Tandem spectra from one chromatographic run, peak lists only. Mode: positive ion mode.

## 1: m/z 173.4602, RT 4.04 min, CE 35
strong (>30%): 173.462
medium (5-30%): 51.619 71.817 104.017 109.101 121.198 132.886 165.761 168.591

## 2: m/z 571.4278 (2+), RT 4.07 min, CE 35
strong (>30%): 133.085 173.457 177.112 221.138 563.415
medium (5-30%): 173.464 236.547 247.742 341.342 358.715 431.868 693.520 694.440 739.076 791.818 803.125 887.768 954.446

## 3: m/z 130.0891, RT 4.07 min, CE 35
strong (>30%): 70.065
medium (5-30%): 130.086
weak (<5%): 88.112

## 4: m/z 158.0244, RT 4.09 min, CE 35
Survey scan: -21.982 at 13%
strong (>30%): 50.947 56.049 57.070 94.026 102.091 105.955 120.146 120.864 140.107

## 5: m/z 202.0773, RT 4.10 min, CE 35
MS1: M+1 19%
strong (>30%): 202.077
medium (5-30%): 102.091
weak (<5%): 52.983 97.941 98.901 108.845 111.982 190.914

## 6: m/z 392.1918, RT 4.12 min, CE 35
strong (>30%): 205.170 392.191
medium (5-30%): 94.907 219.962

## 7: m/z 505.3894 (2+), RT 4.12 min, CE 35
strong (>30%): 133.085 173.461 177.112 221.138
medium (5-30%): 109.081 110.594 111.179 141.039 195.122 212.306 268.790 311.157 323.480 362.222 396.908 402.601 464.662 715.779

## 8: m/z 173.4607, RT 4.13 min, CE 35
strong (>30%): 51.949 52.911 52.925 64.896 66.074 70.065 120.115 120.122 120.848

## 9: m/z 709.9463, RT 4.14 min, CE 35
strong (>30%): 89.060 133.087
medium (5-30%): 83.899 87.044 92.983 108.924 177.113 221.139 248.779 355.798 372.401 393.185 445.978 480.516 696.371

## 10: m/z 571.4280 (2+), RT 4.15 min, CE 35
strong (>30%): 133.085 173.462 177.111
medium (5-30%): 131.444 147.335 147.346 147.356 147.365 147.376 167.485 196.282 221.138 232.293 263.096 278.833 281.115 283.431 383.330

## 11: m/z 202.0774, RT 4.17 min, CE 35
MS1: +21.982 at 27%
strong (>30%): 202.077
weak (<5%): 59.895 62.924 69.100 77.934

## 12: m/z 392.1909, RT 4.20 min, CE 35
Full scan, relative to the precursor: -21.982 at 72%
strong (>30%): 89.059 392.191
medium (5-30%): 71.085 72.914 148.922 201.092 311.781

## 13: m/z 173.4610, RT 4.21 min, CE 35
strong (>30%): 54.863 55.704 63.461 68.822 72.209 83.582 89.728 108.816 147.339 147.348 147.358 147.367 147.377 158.733 162.681 173.457

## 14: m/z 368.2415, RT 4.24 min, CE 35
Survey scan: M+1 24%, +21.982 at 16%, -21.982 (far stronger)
strong (>30%): 368.241
medium (5-30%): 92.076 168.137 350.231 351.214

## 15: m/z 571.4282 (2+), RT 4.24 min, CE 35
strong (>30%): 133.086 147.353 147.361 173.462 177.112 221.137
medium (5-30%): 147.342 147.371 147.380 215.158 247.730 309.032 553.499 565.163 806.198 860.465 922.789 949.710

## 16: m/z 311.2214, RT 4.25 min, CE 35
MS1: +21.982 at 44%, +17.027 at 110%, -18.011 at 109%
strong (>30%): 70.065 94.917 99.080 160.983 186.867 226.014 237.201 284.281 293.211 298.936

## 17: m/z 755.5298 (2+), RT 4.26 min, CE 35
strong (>30%): 133.085 133.600 173.459 184.911 226.062 536.547 542.674 731.833 747.073 834.532 1065.250
medium (5-30%): 148.529

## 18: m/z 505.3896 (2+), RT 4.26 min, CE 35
strong (>30%): 133.085 147.356 173.456 177.112 221.137 362.222
medium (5-30%): 147.337 147.347 147.364 147.374 168.128 173.464 197.938 215.762 246.721 591.357 635.376 769.099

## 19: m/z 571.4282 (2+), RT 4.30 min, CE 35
strong (>30%): 133.086 173.460 177.112
medium (5-30%): 134.089 219.085 255.139 311.041 349.482 372.269 387.365 389.420 397.047 428.262 428.764 513.406 608.389 665.301 1078.984

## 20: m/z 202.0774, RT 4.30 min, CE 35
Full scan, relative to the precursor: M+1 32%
strong (>30%): 202.077
medium (5-30%): 59.060 86.096
weak (<5%): 52.077 60.064 87.099 123.853

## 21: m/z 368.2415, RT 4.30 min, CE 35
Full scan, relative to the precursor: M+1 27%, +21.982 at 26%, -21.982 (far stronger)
strong (>30%): 368.241
medium (5-30%): 78.883 110.996 186.148 193.933 195.098 228.812 350.230 351.214

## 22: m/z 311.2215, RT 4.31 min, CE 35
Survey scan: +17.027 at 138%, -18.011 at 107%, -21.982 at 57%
strong (>30%): 173.461
medium (5-30%): 63.819 81.689 90.275 93.138 95.345 116.991 120.580 139.112 179.582

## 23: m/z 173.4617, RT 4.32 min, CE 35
strong (>30%): 70.065 83.979 88.959 90.017 92.956 93.872

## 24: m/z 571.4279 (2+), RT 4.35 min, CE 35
strong (>30%): 133.085 173.456 173.466 177.112 221.138
medium (5-30%): 146.094 178.116 221.639 290.183 374.396 415.445 428.763 488.148 638.065 675.326 679.415 707.051 861.670

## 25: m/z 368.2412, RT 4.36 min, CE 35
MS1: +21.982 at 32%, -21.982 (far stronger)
strong (>30%): 350.230 368.241
medium (5-30%): 95.901 101.059 126.844 130.962 170.006 195.099 362.047

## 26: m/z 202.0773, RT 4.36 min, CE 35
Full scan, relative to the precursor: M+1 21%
strong (>30%): 202.077
weak (<5%): 66.997 120.122

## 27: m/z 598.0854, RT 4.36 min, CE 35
strong (>30%): 87.044 89.059 133.086 335.747
medium (5-30%): 92.981

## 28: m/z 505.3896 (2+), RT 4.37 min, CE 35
strong (>30%): 133.085 173.462 177.111
medium (5-30%): 117.091 123.746 150.107 169.712 170.200 173.453 221.138 225.992 226.149 362.222 371.227 467.882 547.333 561.153 568.691

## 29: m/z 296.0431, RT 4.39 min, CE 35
strong (>30%): 198.000
medium (5-30%): 221.016 267.004
weak (<5%): 66.031 70.015 94.067 135.982 159.827

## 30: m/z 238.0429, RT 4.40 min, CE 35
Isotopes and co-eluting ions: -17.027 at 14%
strong (>30%): 138.992 198.000 221.016 238.042
medium (5-30%): 69.003 71.018 84.976 112.999 156.196 195.076 218.860

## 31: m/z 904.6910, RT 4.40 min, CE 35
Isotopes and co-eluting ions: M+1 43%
strong (>30%): 131.105 133.085 226.836 763.735 782.791

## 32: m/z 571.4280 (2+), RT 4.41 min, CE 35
strong (>30%): 133.085 173.460 177.112
medium (5-30%): 134.089 170.995 195.608 201.176 201.187 221.138 232.523 243.653 373.232 563.417 563.579 591.264 809.366 840.744 926.245

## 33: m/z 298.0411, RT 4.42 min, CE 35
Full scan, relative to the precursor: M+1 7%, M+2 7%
strong (>30%): 199.998
medium (5-30%): 87.044 198.000 223.014 269.002
weak (<5%): 75.107 150.175 209.995

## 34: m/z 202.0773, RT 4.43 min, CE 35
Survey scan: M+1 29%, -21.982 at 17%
strong (>30%): 202.077
weak (<5%): 98.015 117.839 137.111

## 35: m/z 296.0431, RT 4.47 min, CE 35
strong (>30%): 198.000
medium (5-30%): 135.981 207.997 221.017 267.004
weak (<5%): 66.045 70.922 169.860

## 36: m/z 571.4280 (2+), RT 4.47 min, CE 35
strong (>30%): 133.085 177.112
medium (5-30%): 125.571 144.512 147.357 147.367 147.378 147.395 173.460 243.664 325.815 397.238 556.303 589.608 636.390 655.940 888.056 955.907

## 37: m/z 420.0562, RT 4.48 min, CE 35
strong (>30%): 71.085 88.995 140.990 149.023 151.096 199.998 209.994 239.033 240.041 289.815 293.722 293.745

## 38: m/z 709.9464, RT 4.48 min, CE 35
strong (>30%): 89.060 133.086 664.460
medium (5-30%): 204.234 357.190 375.113 495.216 506.970 524.600 554.914 581.546 589.415 608.391 656.667 697.797

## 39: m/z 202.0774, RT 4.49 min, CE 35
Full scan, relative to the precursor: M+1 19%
strong (>30%): 202.077
medium (5-30%): 140.070
weak (<5%): 63.906 100.075 102.091 116.053 145.809 157.906 165.008 192.051

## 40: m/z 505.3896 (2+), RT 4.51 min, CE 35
strong (>30%): 133.085 173.456 173.465 177.112 362.221
medium (5-30%): 103.643 111.071 118.982 120.660 156.606 158.782 161.954 235.412 252.085 437.924 819.122 819.556 926.261

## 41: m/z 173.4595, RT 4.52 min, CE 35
strong (>30%): 57.072 119.903 141.904 160.155 170.095

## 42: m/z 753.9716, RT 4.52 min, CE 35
strong (>30%): 89.059 246.077 381.235 398.336 701.371
medium (5-30%): 86.965 102.119 120.960 142.008

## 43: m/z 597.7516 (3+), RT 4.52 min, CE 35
strong (>30%): 147.337 147.346 147.353 147.363 147.371 173.457 173.464 201.017 221.138 240.556 354.747 415.131 449.381 539.661 667.883 714.613 784.112 1307.278

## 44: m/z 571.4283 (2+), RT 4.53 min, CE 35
strong (>30%): 133.085 173.462 177.112 199.125
medium (5-30%): 114.319 115.049 120.802 143.668 165.845 169.129 169.347 177.942 251.920 263.385 287.766 796.949 911.000 949.725

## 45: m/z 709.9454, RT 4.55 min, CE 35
strong (>30%): 89.060 133.087 177.113
medium (5-30%): 87.044 95.922 120.075 131.071 322.889 439.994 496.271 558.668 573.224 609.061 664.460

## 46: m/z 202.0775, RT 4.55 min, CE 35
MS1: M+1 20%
strong (>30%): 202.077
weak (<5%): 59.086 106.088 130.165 161.169 183.879 186.131

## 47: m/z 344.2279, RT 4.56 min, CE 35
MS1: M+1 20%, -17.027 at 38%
strong (>30%): 60.044 75.026 93.036 304.229
medium (5-30%): 210.259

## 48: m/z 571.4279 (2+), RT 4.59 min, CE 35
strong (>30%): 133.085 173.454 173.463 177.112 905.692
medium (5-30%): 183.035 199.124 199.523 221.138 258.618 285.919 345.710 437.273 445.474 459.262 537.311 595.562 877.903

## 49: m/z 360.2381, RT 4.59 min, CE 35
strong (>30%): 288.180 360.238
medium (5-30%): 80.075 114.055 207.821 252.158

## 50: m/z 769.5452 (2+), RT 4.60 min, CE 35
strong (>30%): 173.460
medium (5-30%): 131.561 133.085 133.572 154.169 159.990 167.985 177.112 224.809 281.064 642.412 701.003

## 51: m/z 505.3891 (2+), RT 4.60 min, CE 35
strong (>30%): 133.085 173.462
medium (5-30%): 116.199 130.371 135.728 136.488 145.418 173.453 177.112 221.138 236.541 248.727 340.211 362.222 600.460 721.040 1010.251
weak (<5%): 99.767

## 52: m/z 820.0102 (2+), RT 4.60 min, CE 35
strong (>30%): 147.344 147.353 147.363 147.371 147.379 173.458 179.302 189.764 247.804 259.212 290.481 296.431 306.115 536.304 684.357 771.723 788.273 1266.810

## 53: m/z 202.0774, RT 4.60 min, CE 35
strong (>30%): 202.077
weak (<5%): 102.091 111.018

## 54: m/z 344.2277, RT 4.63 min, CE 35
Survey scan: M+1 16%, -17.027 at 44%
strong (>30%): 60.044 75.026 93.036 117.073 304.230
medium (5-30%): 60.911 94.089 140.109 174.208 176.089 247.950

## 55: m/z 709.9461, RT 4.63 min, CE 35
strong (>30%): 89.060 133.086
medium (5-30%): 82.868 87.044 112.121 197.877 232.040 238.876 350.722 352.241 664.459 689.017

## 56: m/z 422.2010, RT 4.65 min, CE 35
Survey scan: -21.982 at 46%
strong (>30%): 422.201
medium (5-30%): 84.049 85.866 128.151 163.857 172.212 182.164 195.122 220.192 278.146 321.681 403.949

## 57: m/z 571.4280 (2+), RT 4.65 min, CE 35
strong (>30%): 133.085 173.463 177.112
medium (5-30%): 144.597 155.099 160.757 165.082 167.217 197.411 219.084 221.138 265.591 533.747 547.948 698.124 845.147 901.280 926.780

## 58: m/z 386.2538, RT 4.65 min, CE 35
strong (>30%): 170.153 238.180 386.254
medium (5-30%): 86.979 87.044 97.863 147.139 159.033 200.108 256.191 297.049 325.330 340.919 364.706

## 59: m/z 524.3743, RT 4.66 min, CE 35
strong (>30%): 73.028 87.044 89.059 133.085 253.202 436.221
medium (5-30%): 385.182 455.117

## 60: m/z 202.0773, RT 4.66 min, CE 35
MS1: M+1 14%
strong (>30%): 202.077
medium (5-30%): 86.096
weak (<5%): 170.202

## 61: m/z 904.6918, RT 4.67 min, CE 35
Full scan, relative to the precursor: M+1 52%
strong (>30%): 94.026 120.066 133.086 135.896 141.822 147.960 152.051 256.868 396.267 519.014 571.887

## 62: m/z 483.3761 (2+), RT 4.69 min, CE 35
strong (>30%): 119.775 133.085 135.322 173.456 173.464 177.111 185.104 204.134 236.802 238.066 260.921 320.274 630.295 748.359 768.884 789.253 799.250 902.479

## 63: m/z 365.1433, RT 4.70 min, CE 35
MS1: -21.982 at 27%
strong (>30%): 365.143
medium (5-30%): 147.171 213.019 249.282

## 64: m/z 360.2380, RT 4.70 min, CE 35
strong (>30%): 174.112 360.238
medium (5-30%): 79.891 89.999 113.047 114.055 177.809 285.251

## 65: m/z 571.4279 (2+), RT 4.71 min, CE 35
strong (>30%): 133.085 173.460 177.112 221.138
medium (5-30%): 126.473 138.214 138.811 172.704 180.785 198.949 230.185 257.819 300.567 386.912 389.713 408.236 725.448 816.642

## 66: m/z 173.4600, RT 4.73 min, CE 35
strong (>30%): 52.485 52.857 71.511 84.854 90.110 106.519 113.107

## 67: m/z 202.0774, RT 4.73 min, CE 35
strong (>30%): 202.077
weak (<5%): 52.944 70.903 83.046 101.098 111.891 131.834 146.136

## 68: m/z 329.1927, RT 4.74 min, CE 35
strong (>30%): 59.060 98.984
medium (5-30%): 82.058 122.033 174.992 197.906 244.881 268.263

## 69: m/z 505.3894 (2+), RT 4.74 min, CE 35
strong (>30%): 133.085 173.458 177.112 221.138 362.221
medium (5-30%): 102.898 120.572 120.888 121.468 233.495 321.442 387.098 438.145 438.776 464.028 648.946 677.063 827.920

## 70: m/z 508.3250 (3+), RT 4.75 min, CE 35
strong (>30%): 133.085 147.355 147.365 147.374 173.463 491.430
medium (5-30%): 147.336 147.347 173.456 184.876 232.334 250.542 282.750 389.367 538.701 750.714 755.355 1366.285

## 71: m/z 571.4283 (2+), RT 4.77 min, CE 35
strong (>30%): 133.085 173.454 173.464
medium (5-30%): 117.090 118.316 128.968 168.362 177.112 185.604 221.638 243.150 249.520 331.859 647.291 770.813 899.261 988.343 993.746

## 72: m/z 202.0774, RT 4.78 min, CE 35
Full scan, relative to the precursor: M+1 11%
strong (>30%): 202.077
weak (<5%): 55.933 83.926 84.080 109.932 117.844 132.856 167.891

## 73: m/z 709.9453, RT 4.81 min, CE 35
strong (>30%): 87.044 89.060 133.086
medium (5-30%): 177.112 205.902 214.187 254.794 279.994 331.903 496.271 608.396 664.459

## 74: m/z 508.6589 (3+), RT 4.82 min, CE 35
strong (>30%): 133.085 173.457 177.112 491.430
medium (5-30%): 152.096 153.251 168.425 210.038 221.137 243.652 281.234 491.224 602.038 974.216 1095.633 1135.188 1311.600 1319.124

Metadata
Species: Homo sapiens
MS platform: Obitrap ID-X Tribrid
Method: HILIC, positive ESI, metabolomics
Clinical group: deceased body donor
Decomposition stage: Skeletonised
Time: 872 days post-mortem
Material: tibial bone
Data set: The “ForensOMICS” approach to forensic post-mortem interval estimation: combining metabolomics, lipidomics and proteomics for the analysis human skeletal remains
